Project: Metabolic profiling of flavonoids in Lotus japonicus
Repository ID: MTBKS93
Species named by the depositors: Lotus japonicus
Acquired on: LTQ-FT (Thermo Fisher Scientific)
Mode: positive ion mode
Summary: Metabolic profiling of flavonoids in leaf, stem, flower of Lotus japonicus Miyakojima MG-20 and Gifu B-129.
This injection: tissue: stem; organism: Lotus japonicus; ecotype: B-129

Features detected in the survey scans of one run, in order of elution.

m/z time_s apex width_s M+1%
433.6066 1729 1.5e4 9 -
536.0567 1729 1.3e4 12 -
304.6416 1729 9.3e3 24 39
518.1181 1729 2.2e4 12 -
252.4019 1729 1.0e4 5 -
942.4105 1729 8.5e3 5 59
308.0006 1730 2.5e4 47 -
1155.8017 1730 1.7e4 8 -
526.1041 1730 1.1e4 12 -
1059.1947 1731 2.6e4 11 40
495.2437 1731 1.7e4 10 -
287.0549 1731 1.5e4 5 -
1021.2387 1731 1.1e4 10 37
473.1702 1731 9.5e3 8 -
252.7414 1732 3.7e4 9 -
252.7395 1732 3.1e4 6 -
389.5968 1732 1.8e4 26 61
216.5545 1732 1.1e4 5 47
297.5823 1732 1.1e4 9 19
459.2227 1732 1.1e4 8 -
259.7362 1732 1.0e4 13 30
639.1524 1732 8.3e3 6 -
1081.3235 1733 2.1e4 7 46
216.5571 1733 2.1e4 9 25
216.5560 1733 1.8e4 9 29
380.0321 1733 1.3e4 157 -
597.1722 1733 9.0e3 9 -
1154.2976 1734 3.6e4 10 112
389.6010 1734 3.3e4 27 36
1051.2006 1734 3.1e4 12 52
795.1744 1734 2.9e4 26 35
249.2059 1734 1.3e4 4 -
919.2712 1734 1.3e4 7 -
297.5838 1734 1.1e4 9 -
518.6197 1734 1.0e4 10 -
1062.1942 1734 9.0e3 10 -
235.1803 1735 2.3e4 5 -
406.2073 1735 1.7e4 10 -
1063.1914 1736 1.0e4 12 -
786.3334 1736 8.8e3 8 -
573.2290 1737 2.1e4 9 -
411.1627 1737 1.2e4 11 -
249.2059 1738 1.7e4 15 -
1035.2281 1738 1.4e4 13 -
291.0855 1738 1.0e4 5 -
578.1841 1738 8.7e3 9 -
409.1833 1739 2.1e4 6 -
374.1447 1740 2.4e4 11 26
404.2280 1740 2.2e4 8 -
309.9977 1740 2.0e4 20 -
627.1556 1740 1.9e4 6 30
859.2498 1740 1.1e4 11 39
291.0863 1741 2.1e4 9 -
379.0995 1741 1.1e4 7 -
1189.5237 1741 9.9e3 11 -
677.2802 1741 8.6e3 6 -
235.1804 1742 2.4e4 27 22
767.7082 1743 1.1e4 23 34
379.1212 1743 8.9e3 22 47
311.9946 1743 8.5e3 31 -
297.5833 1744 2.5e4 5 37
820.9787 1744 1.1e4 13 -
380.1137 1744 8.9e3 8 -
216.5570 1745 2.2e4 10 20
434.1096 1745 1.1e4 9 -
478.9866 1745 1.1e4 9 -
595.1439 1745 9.9e3 10 35
379.0989 1745 9.6e3 6 -
253.0768 1745 9.2e3 10 -
1155.8024 1746 1.5e4 11 -
1081.3243 1747 3.5e4 9 52
818.9820 1747 3.2e4 13 33
812.9908 1747 2.4e4 13 -
757.2660 1747 2.1e4 8 40
297.5809 1747 1.5e4 11 62
287.0550 1747 1.3e4 10 -
756.7178 1747 1.2e4 11 -
672.1333 1747 8.9e3 15 -
817.9889 1748 1.7e4 13 -
216.5544 1748 1.1e4 10 -
1155.3008 1749 2.4e4 12 -
291.0863 1749 1.6e4 7 -
674.1307 1749 1.4e4 12 -
418.5999 1750 1.5e4 14 42
784.1788 1750 1.5e4 13 68
801.1831 1750 9.6e3 9 -
480.9837 1750 9.5e3 24 -
1365.4924 1751 1.8e4 16 79
1176.3910 1751 1.2e4 23 66
819.1319 1751 1.4e4 10 -
1189.0211 1751 1.1e4 10 -
865.1373 1751 8.8e3 15 -
811.1379 1752 1.3e4 16 52
784.3165 1753 2.8e4 53 33
557.1978 1753 8.5e3 8 -
271.1879 1754 2.6e4 12 -
815.2236 1754 1.7e4 7 31
894.3643 1755 8.2e3 7 43
413.1529 1756 8.8e3 7 -
394.1496 1756 8.6e3 9 -
578.1840 1757 2.4e4 8 28
556.2021 1757 1.2e4 8 -
614.1171 1757 1.1e4 8 35
810.8927 1757 9.9e3 95 -
271.1878 1760 2.5e4 22 17
773.2128 1760 2.8e4 10 34
904.2859 1760 9.2e3 8 59
454.1218 1761 1.6e4 9 43
765.1843 1762 3.4e4 13 32
371.6019 1762 2.0e4 9 29
611.1604 1762 1.8e4 10 37
454.1554 1762 1.6e4 9 -
443.1309 1762 1.3e4 8 40
371.5978 1762 8.7e3 10 67
449.1077 1763 1.3e4 8 -
761.2494 1763 1.2e4 7 35
546.1936 1764 1.8e4 8 24
249.2058 1764 1.5e4 6 -
663.1527 1764 8.7e3 9 -
790.2211 1765 9.1e3 7 32
309.9975 1767 1.9e4 21 -
1155.2281 1767 1.0e4 12 63
561.8393 1768 1.1e4 93 28
753.1654 1768 1.1e4 11 -
757.1633 1769 2.8e4 9 44
733.1970 1769 1.7e4 9 34
718.2352 1769 1.0e4 7 -
451.0687 1769 9.9e3 14 -
249.2058 1770 1.9e4 7 -
739.2141 1770 1.6e4 9 41
308.0005 1771 2.0e4 13 -
370.1063 1771 1.8e4 9 -
348.1288 1771 1.7e4 9 -
540.6630 1771 1.2e4 8 56
761.1585 1771 1.2e4 9 29
405.2078 1771 8.8e3 34 -
748.1615 1771 8.5e3 8 -
717.2319 1772 3.1e4 8 -
367.1023 1772 1.1e4 9 -
719.2080 1772 9.4e3 8 -
387.2013 1774 1.3e4 9 -
394.1492 1774 1.0e4 7 -
542.2106 1774 8.8e3 6 -
595.1444 1775 3.4e4 9 33
578.1841 1775 2.6e4 9 25
556.2022 1775 1.5e4 9 25
365.1500 1775 1.1e4 8 -
540.9466 1775 8.4e3 23 -
649.1372 1776 2.2e4 9 27
308.0005 1776 1.8e4 14 -
313.5780 1776 1.4e4 8 24
859.2496 1776 1.2e4 10 47
463.1233 1776 1.1e4 27 -
903.2868 1779 3.2e4 8 59
454.1219 1779 2.9e4 10 44
443.1257 1779 1.9e4 8 87
454.1164 1779 1.3e4 10 47
924.2164 1779 1.0e4 9 47
295.4239 1779 9.2e3 8 46
295.4216 1779 8.3e3 8 51
454.1553 1780 3.5e4 9 20
462.6076 1780 1.5e4 10 52
443.6354 1780 9.4e3 8 42
940.1789 1781 1.0e4 9 47
948.1733 1781 8.8e3 9 59
603.2392 1782 1.7e4 11 26
608.1945 1782 8.5e3 9 -
235.1803 1783 2.4e4 14 -
249.2058 1783 1.8e4 10 -
309.9975 1784 1.6e4 10 -
376.0379 1785 3.4e4 42 -
404.1549 1785 2.5e4 10 23
271.1878 1786 2.4e4 16 -
421.1815 1786 1.4e4 9 -
426.1369 1786 1.3e4 9 -
753.1655 1787 1.5e4 10 53
1443.3369 1787 1.1e4 21 93
377.1454 1787 9.9e3 9 -
309.9974 1788 2.0e4 4 -
851.2208 1789 2.7e4 7 47
931.2702 1789 1.9e4 9 40
700.2805 1791 1.1e4 9 46
705.2359 1792 9.2e3 9 -
556.2386 1793 3.3e4 12 33
561.1939 1793 2.3e4 12 29
870.2654 1793 1.3e4 14 55
521.2016 1794 2.6e4 12 27
683.2564 1794 8.8e3 6 75
811.9185 1795 1.4e4 92 -
462.1645 1795 1.3e4 7 49
230.1087 1795 1.3e4 8 19
481.1469 1795 1.0e4 11 -
230.1095 1795 9.1e3 11 27
773.2129 1795 8.4e3 8 -
907.3565 1795 8.3e3 8 -
460.2102 1796 2.5e4 11 26
232.5866 1796 1.1e4 10 21
263.1276 1796 1.0e4 8 23
603.2392 1797 1.4e4 11 33
671.1817 1798 8.4e3 8 44
308.0004 1799 2.0e4 20 -
235.1803 1799 1.9e4 13 -
999.3801 1799 1.3e4 8 57
1155.2746 1799 1.0e4 9 -
1036.2734 1799 9.0e3 7 -
309.9975 1800 1.8e4 25 -
873.2649 1800 1.7e4 8 35
563.1561 1800 1.5e4 11 -
859.2492 1800 8.6e3 9 43
1096.3599 1801 3.0e4 8 55
1101.3155 1801 1.4e4 8 42
594.0900 1801 9.0e3 11 37
378.1182 1802 3.1e4 11 -
271.1877 1802 2.3e4 12 -
433.1128 1802 1.7e4 8 28
404.1549 1802 8.6e3 15 -
414.6202 1803 2.2e4 8 36
414.6156 1803 9.5e3 7 83
570.1426 1804 3.3e4 9 27
548.1610 1804 1.0e4 8 -
565.1872 1805 8.6e3 10 -
1125.6829 1806 3.1e4 94 -
579.1493 1807 1.9e4 12 32
365.1553 1808 8.1e3 10 -
765.2206 1810 2.7e4 8 42
409.1103 1810 1.7e4 11 20
883.2069 1810 1.2e4 20 39
892.2839 1810 9.0e3 8 -
379.0998 1811 3.5e4 10 19
435.1516 1811 2.3e4 8 45
435.1466 1811 1.0e4 7 45
374.1445 1811 9.6e3 9 -
735.2102 1812 3.4e4 9 37
271.1878 1814 2.4e4 22 17
308.0004 1814 1.7e4 20 -
235.1803 1815 2.3e4 12 16
249.2058 1815 1.8e4 39 -
376.0379 1816 3.2e4 19 -
1126.6857 1816 9.3e3 84 -
309.9975 1817 1.9e4 11 -
562.3412 1817 9.3e3 91 -
597.1447 1818 1.7e4 9 31
1124.6360 1818 1.0e4 95 -
838.3837 1819 9.7e3 8 40
578.1177 1819 9.5e3 12 -
1065.3068 1819 8.7e3 7 54
1101.3159 1820 2.0e4 8 57
635.1167 1820 1.3e4 11 30
278.5989 1820 1.2e4 10 23
643.1109 1820 1.0e4 11 20
773.2130 1821 1.8e4 9 30
548.1972 1822 3.5e4 10 24
553.1526 1822 1.9e4 8 25
375.1261 1824 2.9e4 11 14
370.1707 1824 2.7e4 11 16
308.0004 1824 1.9e4 6 -
930.2543 1824 1.2e4 11 32
914.2892 1824 1.0e4 8 -
335.1336 1824 8.7e3 10 -
611.1604 1825 3.1e4 8 26
758.2497 1827 1.4e4 8 35
309.9973 1828 1.8e4 8 -
308.0005 1830 2.0e4 28 -
421.6280 1830 1.6e4 8 36
862.2394 1830 1.4e4 8 52
433.1128 1830 1.2e4 10 33
734.2796 1830 9.2e3 8 -
432.6191 1830 8.6e3 8 50
825.2438 1830 8.2e3 7 -
465.1729 1831 2.2e4 7 21
376.0380 1831 3.6e4 36 -
700.2805 1831 1.2e4 9 33
304.6405 1831 1.0e4 81 -
705.2362 1833 8.3e3 6 -
395.1930 1834 1.6e4 9 51
435.1519 1834 8.6e3 7 40
575.1731 1834 8.3e3 9 -
520.2638 1835 1.5e4 7 46
379.0998 1835 1.4e4 8 -
757.2178 1835 1.2e4 11 30
1171.2695 1835 8.4e3 15 68
818.9813 1836 3.6e4 18 31
812.9898 1836 2.4e4 19 36
309.9975 1836 2.3e4 9 15
540.6120 1836 1.2e4 32 69
1118.7207 1836 1.2e4 20 69
442.1413 1836 9.6e3 8 46
906.2627 1837 1.6e4 7 47
411.1988 1837 9.2e3 7 -
895.2467 1838 2.8e4 6 44
271.1877 1838 2.0e4 8 -
304.6410 1838 9.3e3 12 -
503.0692 1839 1.2e4 4 -
504.0828 1841 3.6e4 9 -
500.0710 1841 2.5e4 7 45
1027.0962 1841 2.2e4 7 59
503.0707 1841 1.9e4 9 -
1089.3693 1841 1.8e4 5 51
862.2393 1841 1.4e4 7 39
251.5397 1841 9.1e3 10 -
999.1433 1841 8.2e3 6 -
980.1606 1842 3.6e4 6 114
1016.1094 1842 2.9e4 7 48
491.5855 1842 2.6e4 22 46
984.1387 1842 1.8e4 7 95
491.5898 1842 1.6e4 7 77
1495.1951 1842 1.4e4 5 -
1220.7067 1842 1.3e4 8 -
491.5788 1842 1.3e4 8 62
674.1299 1842 1.1e4 6 -
639.3459 1842 1.1e4 9 -
579.1706 1842 9.9e3 7 -
508.5590 1842 8.3e3 5 -
480.9840 1844 1.7e4 12 -
481.0707 1844 1.3e4 5 36
311.9947 1844 8.5e3 10 -
482.9812 1845 9.5e3 9 -
319.0388 1846 8.6e3 12 -
235.1803 1847 2.4e4 27 -
478.9862 1847 1.6e4 9 -
320.0445 1847 9.6e3 11 -
309.9976 1848 2.1e4 18 -
1441.2759 1849 9.8e3 13 -
961.1550 1849 8.3e3 18 -
588.1922 1851 2.6e4 8 35
235.1803 1852 2.3e4 10 -
610.1738 1852 1.0e4 8 -
1442.2800 1854 8.4e3 14 -
1220.2051 1855 1.1e4 11 77
661.0401 1855 8.3e3 9 -
981.1664 1856 2.3e4 7 -
249.2058 1856 1.6e4 15 -
491.5796 1856 1.2e4 16 48
479.0819 1856 1.2e4 12 29
983.1354 1857 3.6e4 22 -
1089.3699 1857 2.0e4 18 50
1026.1001 1857 1.5e4 9 98
985.1424 1857 1.3e4 10 -
1496.1993 1857 1.2e4 8 -
519.0533 1857 1.2e4 23 -
500.0710 1858 2.6e4 9 44
1443.3372 1858 1.1e4 11 88
492.0874 1858 1.0e4 13 -
508.0569 1858 8.6e3 5 -
309.9975 1858 1.8e4 11 -
1097.2364 1860 1.8e4 9 62
1119.3152 1860 9.8e3 6 -
297.5810 1860 9.5e3 6 37
1129.1737 1860 8.7e3 6 -
1097.3333 1861 2.2e4 8 42
449.1078 1861 8.3e3 6 -
363.6044 1862 2.9e4 8 34
235.1803 1862 2.0e4 7 -
297.5831 1862 1.1e4 8 31
297.5844 1862 9.0e3 8 39
433.1128 1863 2.9e4 8 28
249.2058 1863 1.8e4 11 -
363.6009 1863 1.3e4 8 38
623.1258 1863 8.5e3 7 -
271.1878 1864 2.8e4 16 20
1125.6832 1864 2.2e4 15 24
573.2288 1864 1.2e4 7 -
308.0004 1865 1.9e4 9 -
510.1789 1865 1.1e4 6 -
540.6121 1865 1.1e4 15 -
863.1708 1865 9.0e3 10 -
421.6281 1865 8.2e3 5 -
491.5857 1867 2.2e4 7 52
980.1602 1868 3.5e4 6 -
1027.0969 1868 1.6e4 6 55
1495.1968 1868 1.3e4 6 94
491.5794 1868 1.0e4 8 -
1220.2050 1869 1.2e4 7 128
478.9862 1870 1.3e4 17 -
481.0699 1870 1.2e4 9 35
235.1803 1871 2.9e4 18 16
1442.2803 1871 1.5e4 8 33
482.9812 1871 8.3e3 16 -
962.1899 1872 2.3e4 9 -
482.0877 1873 2.7e4 15 -
481.1081 1874 2.9e4 12 48
319.0388 1875 9.4e3 15 -
309.9976 1877 1.9e4 15 -
308.0006 1878 2.3e4 42 -
1441.2770 1879 1.6e4 8 -
688.3747 1881 1.2e4 9 -
1460.7518 1881 8.7e3 7 -
1220.7065 1882 1.3e4 11 -
986.1782 1882 1.3e4 9 -
740.1161 1882 3.6e4 8 83
1023.1007 1882 3.6e4 9 45
980.1607 1882 3.5e4 6 95
984.1386 1882 1.4e4 10 39
1495.1962 1882 1.4e4 7 72
503.0708 1882 1.3e4 12 -
508.0574 1882 9.5e3 7 49
500.0712 1883 1.6e4 8 70
1089.3702 1883 1.4e4 8 48
881.3325 1884 1.4e4 7 50
1045.1925 1884 9.4e3 4 112
